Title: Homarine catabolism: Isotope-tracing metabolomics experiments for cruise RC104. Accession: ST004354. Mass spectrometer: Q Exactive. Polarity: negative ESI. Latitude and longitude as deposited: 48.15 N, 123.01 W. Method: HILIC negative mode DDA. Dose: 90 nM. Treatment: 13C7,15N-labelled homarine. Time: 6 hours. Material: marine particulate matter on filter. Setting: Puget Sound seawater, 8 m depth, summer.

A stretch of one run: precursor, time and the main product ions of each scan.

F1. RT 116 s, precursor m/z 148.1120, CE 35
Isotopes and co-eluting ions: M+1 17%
Mz 57.024 Int 149, Mz 65.013 Int 186, Mz 65.997 Int 171, Mz 92.049 Int 373, Mz 106.040 Int 291, Mz 146.096 Int 617, Mz 148.112 Int 999

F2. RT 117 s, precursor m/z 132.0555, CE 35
Mz 65.013 Int 185, Mz 67.029 Int 708, Mz 77.013 Int 173, Mz 81.045 Int 205, Mz 91.029 Int 856, Mz 93.000 Int 125, Mz 105.045 Int 347, Mz 132.056 Int 999

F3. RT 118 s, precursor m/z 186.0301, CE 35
Mz 65.013 Int 9, Mz 79.956 Int 119, Mz 80.916 Int 12, Mz 80.955 Int 9, Mz 80.964 Int 27, Mz 81.952 Int 7, Mz 113.020 Int 5, Mz 120.056 Int 8, Mz 121.051 Int 78, Mz 121.065 Int 16, Mz 122.068 Int 64, Mz 125.096 Int 6, Mz 132.056 Int 17, Mz 139.995 Int 5, Mz 143.031 Int 10, Mz 144.056 Int 14, Mz 159.067 Int 22, Mz 160.045 Int 5, Mz 169.841 Int 5, Mz 171.007 Int 12, Mz 186.031 Int 999

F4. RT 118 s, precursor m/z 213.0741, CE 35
Mz 63.961 Int 99, Mz 64.969 Int 204, Mz 65.968 Int 13, Mz 92.049 Int 27, Mz 93.053 Int 35, Mz 136.043 Int 27, Mz 137.046 Int 15, Mz 141.001 Int 34, Mz 142.004 Int 42, Mz 146.097 Int 10, Mz 147.100 Int 68, Mz 148.112 Int 14, Mz 149.116 Int 115, Mz 156.012 Int 16, Mz 157.015 Int 20, Mz 213.078 Int 999

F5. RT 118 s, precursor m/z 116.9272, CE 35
Mz 73.028 Int 13, Mz 90.008 Int 11, Mz 99.925 Int 191, Mz 116.927 Int 999

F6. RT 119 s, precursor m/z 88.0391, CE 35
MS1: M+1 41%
Mz 58.687 Int 174, Mz 62.323 Int 182, Mz 63.421 Int 192, Mz 66.579 Int 194, Mz 72.289 Int 235, Mz 72.291 Int 209, Mz 78.865 Int 188, Mz 82.725 Int 192, Mz 88.039 Int 999

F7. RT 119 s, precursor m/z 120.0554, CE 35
Mz 65.997 Int 32, Mz 79.029 Int 49, Mz 84.925 Int 27, Mz 92.049 Int 23, Mz 120.056 Int 999

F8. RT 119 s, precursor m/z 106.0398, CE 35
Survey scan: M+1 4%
Mz 64.018 Int 107, Mz 65.013 Int 128, Mz 79.029 Int 7, Mz 106.040 Int 999

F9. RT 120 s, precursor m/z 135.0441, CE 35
Mz 65.013 Int 149, Mz 68.996 Int 77, Mz 93.033 Int 216, Mz 93.053 Int 83, Mz 107.049 Int 120, Mz 109.987 Int 72, Mz 135.044 Int 999

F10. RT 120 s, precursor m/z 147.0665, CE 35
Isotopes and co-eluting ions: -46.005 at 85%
Mz 61.987 Int 737, Mz 69.013 Int 67, Mz 88.116 Int 67, Mz 104.116 Int 79, Mz 105.045 Int 75, Mz 119.024 Int 158, Mz 121.031 Int 999, Mz 147.066 Int 196

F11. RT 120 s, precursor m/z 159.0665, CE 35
Mz 59.013 Int 499, Mz 61.987 Int 76, Mz 65.013 Int 300, Mz 70.993 Int 114, Mz 75.004 Int 610, Mz 78.918 Int 999, Mz 92.997 Int 78, Mz 93.000 Int 271, Mz 93.053 Int 154, Mz 95.010 Int 692, Mz 106.040 Int 318, Mz 113.003 Int 210, Mz 113.096 Int 444, Mz 118.040 Int 189, Mz 118.941 Int 202, Mz 118.994 Int 90, Mz 119.048 Int 109, Mz 132.056 Int 391, Mz 133.010 Int 860, Mz 139.000 Int 417, Mz 139.019 Int 115, Mz 159.067 Int 517

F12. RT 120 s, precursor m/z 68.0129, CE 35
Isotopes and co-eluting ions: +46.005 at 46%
Mz 50.002 Int 381, Mz 65.997 Int 28, Mz 68.013 Int 999

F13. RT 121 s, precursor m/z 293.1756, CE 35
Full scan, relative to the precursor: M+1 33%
Mz 71.013 Int 75, Mz 96.959 Int 47, Mz 192.115 Int 53, Mz 208.015 Int 41, Mz 220.146 Int 404, Mz 221.154 Int 999, Mz 236.105 Int 772, Mz 293.177 Int 311

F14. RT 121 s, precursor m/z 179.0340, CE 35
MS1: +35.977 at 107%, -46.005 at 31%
Mz 79.956 Int 57, Mz 80.964 Int 62, Mz 90.985 Int 43, Mz 93.033 Int 92, Mz 96.959 Int 82, Mz 107.049 Int 96, Mz 121.028 Int 71, Mz 135.044 Int 999, Mz 135.081 Int 74, Mz 156.920 Int 67, Mz 179.034 Int 394

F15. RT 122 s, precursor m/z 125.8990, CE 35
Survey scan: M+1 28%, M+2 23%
Mz 65.983 Int 16, Mz 74.988 Int 17, Mz 76.084 Int 18, Mz 82.111 Int 15, Mz 112.869 Int 16, Mz 125.899 Int 999

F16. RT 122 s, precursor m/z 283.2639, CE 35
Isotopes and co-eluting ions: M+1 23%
Mz 283.118 Int 9, Mz 283.264 Int 999

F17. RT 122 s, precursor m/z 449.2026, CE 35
Mz 81.033 Int 190, Mz 83.049 Int 999, Mz 127.039 Int 52, Mz 145.050 Int 97, Mz 233.103 Int 308, Mz 449.203 Int 145

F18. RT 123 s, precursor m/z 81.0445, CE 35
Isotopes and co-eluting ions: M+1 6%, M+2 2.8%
Mz 64.018 Int 54, Mz 65.013 Int 176, Mz 81.045 Int 999

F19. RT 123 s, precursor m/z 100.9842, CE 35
Mz 55.940 Int 143, Mz 56.994 Int 999, Mz 58.029 Int 351, Mz 60.992 Int 556

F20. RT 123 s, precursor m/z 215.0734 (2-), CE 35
Mz 65.957 Int 73, Mz 66.965 Int 174, Mz 92.049 Int 24, Mz 93.053 Int 30, Mz 114.935 Int 15, Mz 125.096 Int 12, Mz 135.009 Int 36, Mz 138.038 Int 21, Mz 139.042 Int 21, Mz 142.996 Int 23, Mz 144.000 Int 28, Mz 144.008 Int 21, Mz 147.100 Int 71, Mz 149.115 Int 120, Mz 151.004 Int 7, Mz 158.007 Int 12, Mz 159.011 Int 11, Mz 171.019 Int 7, Mz 171.102 Int 17, Mz 184.964 Int 8, Mz 199.987 Int 16, Mz 215.074 Int 999

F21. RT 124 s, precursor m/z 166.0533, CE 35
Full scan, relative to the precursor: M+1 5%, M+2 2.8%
Mz 79.956 Int 476, Mz 80.964 Int 34, Mz 166.053 Int 999

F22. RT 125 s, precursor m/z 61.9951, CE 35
Mz 60.992 Int 10, Mz 61.987 Int 999, Mz 61.995 Int 663

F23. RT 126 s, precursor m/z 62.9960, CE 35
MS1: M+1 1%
Mz 60.992 Int 5, Mz 62.996 Int 999

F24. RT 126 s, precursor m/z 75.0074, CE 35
Mz 59.966 Int 169, Mz 61.047 Int 34, Mz 63.519 Int 36, Mz 63.636 Int 32, Mz 72.151 Int 37, Mz 72.233 Int 38, Mz 72.992 Int 54, Mz 75.007 Int 999

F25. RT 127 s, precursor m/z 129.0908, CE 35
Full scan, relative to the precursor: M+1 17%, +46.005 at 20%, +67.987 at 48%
Mz 65.013 Int 36, Mz 94.082 Int 35, Mz 103.990 Int 37, Mz 129.091 Int 999

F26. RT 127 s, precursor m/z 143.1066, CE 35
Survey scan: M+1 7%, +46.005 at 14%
Mz 55.077 Int 25, Mz 65.922 Int 25, Mz 76.990 Int 38, Mz 84.035 Int 23, Mz 99.925 Int 381, Mz 143.107 Int 999

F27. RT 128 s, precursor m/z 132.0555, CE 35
Mz 65.013 Int 176, Mz 67.029 Int 683, Mz 77.013 Int 195, Mz 81.045 Int 198, Mz 91.029 Int 999, Mz 93.000 Int 141, Mz 102.054 Int 69, Mz 105.045 Int 309, Mz 132.055 Int 976

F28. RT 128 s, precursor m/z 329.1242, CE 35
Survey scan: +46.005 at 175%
Mz 57.033 Int 141, Mz 59.013 Int 137, Mz 71.013 Int 84, Mz 73.028 Int 65, Mz 85.028 Int 123, Mz 95.049 Int 146, Mz 96.959 Int 63, Mz 97.028 Int 128, Mz 111.044 Int 120, Mz 113.060 Int 64, Mz 129.018 Int 62, Mz 129.055 Int 312, Mz 139.039 Int 253, Mz 141.018 Int 213, Mz 157.050 Int 55, Mz 165.091 Int 60, Mz 207.012 Int 129, Mz 209.082 Int 56, Mz 253.072 Int 240, Mz 285.149 Int 81, Mz 306.897 Int 75, Mz 329.123 Int 999

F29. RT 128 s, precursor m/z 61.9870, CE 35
Mz 60.992 Int 12, Mz 61.987 Int 999, Mz 61.995 Int 665

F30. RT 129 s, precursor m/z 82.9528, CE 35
Mz 66.958 Int 52, Mz 82.953 Int 999

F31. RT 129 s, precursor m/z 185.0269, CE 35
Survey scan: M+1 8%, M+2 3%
Mz 79.956 Int 96, Mz 80.964 Int 24, Mz 121.065 Int 62, Mz 170.003 Int 13, Mz 185.027 Int 999

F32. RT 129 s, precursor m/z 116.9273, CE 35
Mz 90.009 Int 9, Mz 99.925 Int 189, Mz 116.927 Int 999

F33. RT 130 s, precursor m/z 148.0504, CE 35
Mz 65.013 Int 341, Mz 65.917 Int 143, Mz 65.997 Int 143, Mz 79.956 Int 169, Mz 92.049 Int 490, Mz 105.070 Int 217, Mz 106.040 Int 423, Mz 146.096 Int 629, Mz 148.051 Int 999

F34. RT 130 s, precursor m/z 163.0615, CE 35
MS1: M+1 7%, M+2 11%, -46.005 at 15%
Mz 56.995 Int 999, Mz 82.040 Int 51, Mz 119.049 Int 122, Mz 119.085 Int 58, Mz 121.051 Int 255, Mz 122.966 Int 443, Mz 135.044 Int 57, Mz 136.051 Int 53, Mz 140.977 Int 355, Mz 163.061 Int 116

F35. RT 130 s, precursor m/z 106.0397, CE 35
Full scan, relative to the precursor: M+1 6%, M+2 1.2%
Mz 59.995 Int 17, Mz 64.018 Int 97, Mz 65.013 Int 160, Mz 79.029 Int 10, Mz 106.040 Int 999

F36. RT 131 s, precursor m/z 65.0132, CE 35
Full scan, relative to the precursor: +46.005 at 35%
Mz 61.070 Int 7, Mz 65.013 Int 999

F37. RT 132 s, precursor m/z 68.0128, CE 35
Mz 50.002 Int 364, Mz 65.997 Int 35, Mz 68.013 Int 999

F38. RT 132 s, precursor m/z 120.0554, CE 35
Mz 51.900 Int 17, Mz 54.892 Int 22, Mz 61.987 Int 23, Mz 65.013 Int 44, Mz 65.997 Int 44, Mz 68.975 Int 20, Mz 79.029 Int 25, Mz 120.056 Int 999

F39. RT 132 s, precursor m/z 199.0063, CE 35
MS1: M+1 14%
Mz 79.956 Int 24, Mz 93.033 Int 22, Mz 135.044 Int 335, Mz 155.107 Int 46, Mz 199.006 Int 999

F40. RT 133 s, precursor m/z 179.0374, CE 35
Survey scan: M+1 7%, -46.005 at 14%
Mz 64.969 Int 27, Mz 79.956 Int 544, Mz 80.964 Int 78, Mz 90.985 Int 69, Mz 101.060 Int 36, Mz 107.049 Int 58, Mz 115.075 Int 50, Mz 121.028 Int 40, Mz 135.044 Int 82, Mz 179.038 Int 999

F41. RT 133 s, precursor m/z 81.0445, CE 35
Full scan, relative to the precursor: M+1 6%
Mz 64.018 Int 49, Mz 65.013 Int 174, Mz 81.045 Int 999

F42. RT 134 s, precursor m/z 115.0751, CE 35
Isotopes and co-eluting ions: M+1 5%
Mz 53.021 Int 7, Mz 71.049 Int 14, Mz 73.039 Int 18, Mz 97.930 Int 19, Mz 115.075 Int 999

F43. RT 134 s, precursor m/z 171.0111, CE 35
Mz 59.013 Int 6, Mz 65.013 Int 10, Mz 71.049 Int 6, Mz 78.918 Int 6, Mz 79.956 Int 97, Mz 83.049 Int 10, Mz 89.013 Int 6, Mz 95.013 Int 7, Mz 96.959 Int 14, Mz 99.080 Int 8, Mz 105.045 Int 5, Mz 107.049 Int 99, Mz 111.080 Int 10, Mz 125.096 Int 8, Mz 127.075 Int 13, Mz 127.112 Int 21, Mz 143.071 Int 6, Mz 144.056 Int 9, Mz 153.091 Int 16, Mz 171.011 Int 999

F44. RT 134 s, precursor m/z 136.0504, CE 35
Mz 63.961 Int 209, Mz 65.002 Int 896, Mz 65.013 Int 182, Mz 65.997 Int 176, Mz 68.997 Int 165, Mz 93.033 Int 999, Mz 96.032 Int 217, Mz 118.040 Int 174, Mz 136.051 Int 406

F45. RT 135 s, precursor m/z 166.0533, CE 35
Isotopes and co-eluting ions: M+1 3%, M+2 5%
Mz 79.956 Int 475, Mz 80.964 Int 41, Mz 166.053 Int 999

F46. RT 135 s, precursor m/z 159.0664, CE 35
Mz 59.013 Int 119, Mz 65.013 Int 304, Mz 69.033 Int 77, Mz 75.004 Int 264, Mz 78.918 Int 999, Mz 87.044 Int 84, Mz 91.029 Int 79, Mz 93.053 Int 138, Mz 95.010 Int 394, Mz 106.040 Int 250, Mz 113.096 Int 184, Mz 115.075 Int 114, Mz 117.045 Int 156, Mz 118.040 Int 164, Mz 118.941 Int 273, Mz 119.048 Int 74, Mz 132.056 Int 291, Mz 133.010 Int 156, Mz 136.951 Int 99, Mz 139.000 Int 239, Mz 139.019 Int 90, Mz 159.066 Int 432

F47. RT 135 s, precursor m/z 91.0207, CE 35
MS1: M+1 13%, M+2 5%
Mz 50.002 Int 155, Mz 59.966 Int 158, Mz 74.990 Int 999, Mz 75.961 Int 165, Mz 91.021 Int 599

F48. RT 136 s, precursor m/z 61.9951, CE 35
Mz 60.992 Int 10, Mz 61.987 Int 999, Mz 61.995 Int 619

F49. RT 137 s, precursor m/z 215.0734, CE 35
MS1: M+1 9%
Mz 59.013 Int 16, Mz 65.957 Int 108, Mz 66.965 Int 213, Mz 92.049 Int 31, Mz 93.053 Int 39, Mz 111.080 Int 12, Mz 114.935 Int 11, Mz 125.096 Int 14, Mz 135.009 Int 45, Mz 138.038 Int 29, Mz 139.042 Int 13, Mz 142.996 Int 33, Mz 144.000 Int 49, Mz 144.008 Int 34, Mz 147.100 Int 86, Mz 149.115 Int 134, Mz 151.019 Int 19, Mz 153.091 Int 12, Mz 158.007 Int 17, Mz 159.011 Int 23, Mz 171.102 Int 36, Mz 215.074 Int 999

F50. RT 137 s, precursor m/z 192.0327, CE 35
Mz 79.956 Int 422, Mz 128.071 Int 451, Mz 192.033 Int 999

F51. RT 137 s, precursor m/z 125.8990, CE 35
Mz 60.968 Int 23, Mz 69.000 Int 18, Mz 125.899 Int 999

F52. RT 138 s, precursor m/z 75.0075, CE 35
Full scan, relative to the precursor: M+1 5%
Mz 59.966 Int 999, Mz 75.007 Int 528

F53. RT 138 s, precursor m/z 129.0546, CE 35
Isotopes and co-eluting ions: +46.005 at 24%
Mz 59.013 Int 999, Mz 69.050 Int 689, Mz 80.002 Int 779, Mz 95.998 Int 803, Mz 107.014 Int 815, Mz 118.135 Int 760

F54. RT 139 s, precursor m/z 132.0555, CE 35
Mz 64.018 Int 54, Mz 65.013 Int 172, Mz 67.029 Int 747, Mz 77.013 Int 96, Mz 81.045 Int 209, Mz 90.017 Int 52, Mz 91.029 Int 978, Mz 92.985 Int 44, Mz 93.000 Int 55, Mz 105.045 Int 364, Mz 106.039 Int 46, Mz 132.056 Int 999

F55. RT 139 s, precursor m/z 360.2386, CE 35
Mz 74.023 Int 752, Mz 184.134 Int 50, Mz 360.239 Int 999

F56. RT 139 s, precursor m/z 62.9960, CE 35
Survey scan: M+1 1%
Mz 60.992 Int 6, Mz 62.996 Int 999

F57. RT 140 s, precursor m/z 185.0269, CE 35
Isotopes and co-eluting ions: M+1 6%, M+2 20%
Mz 79.956 Int 100, Mz 80.964 Int 14, Mz 97.065 Int 10, Mz 108.021 Int 5, Mz 121.028 Int 14, Mz 121.065 Int 68, Mz 123.080 Int 11, Mz 141.091 Int 12, Mz 167.118 Int 8, Mz 170.003 Int 6, Mz 185.027 Int 999

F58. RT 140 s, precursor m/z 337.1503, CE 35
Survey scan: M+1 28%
Mz 59.013 Int 342, Mz 61.028 Int 76, Mz 66.021 Int 45, Mz 66.051 Int 50, Mz 71.013 Int 999, Mz 80.964 Int 982, Mz 89.023 Int 482, Mz 90.985 Int 268, Mz 96.959 Int 190, Mz 99.008 Int 149, Mz 105.054 Int 385, Mz 127.886 Int 48, Mz 178.965 Int 77, Mz 193.107 Int 74, Mz 248.063 Int 51, Mz 265.129 Int 457, Mz 293.143 Int 104, Mz 293.212 Int 91, Mz 319.139 Int 310

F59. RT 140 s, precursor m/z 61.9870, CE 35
Mz 60.992 Int 9, Mz 61.987 Int 999, Mz 61.995 Int 617

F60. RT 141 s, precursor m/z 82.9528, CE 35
Mz 66.958 Int 57, Mz 82.953 Int 999

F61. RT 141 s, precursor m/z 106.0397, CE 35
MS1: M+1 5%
Mz 59.995 Int 11, Mz 64.018 Int 106, Mz 65.013 Int 150, Mz 71.066 Int 7, Mz 72.925 Int 8, Mz 72.958 Int 8, Mz 73.015 Int 8, Mz 79.029 Int 9, Mz 106.040 Int 999

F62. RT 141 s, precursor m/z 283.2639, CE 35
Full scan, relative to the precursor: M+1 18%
Mz 283.119 Int 9, Mz 283.264 Int 999

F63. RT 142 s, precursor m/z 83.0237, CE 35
Mz 66.958 Int 309, Mz 81.033 Int 68, Mz 83.024 Int 999
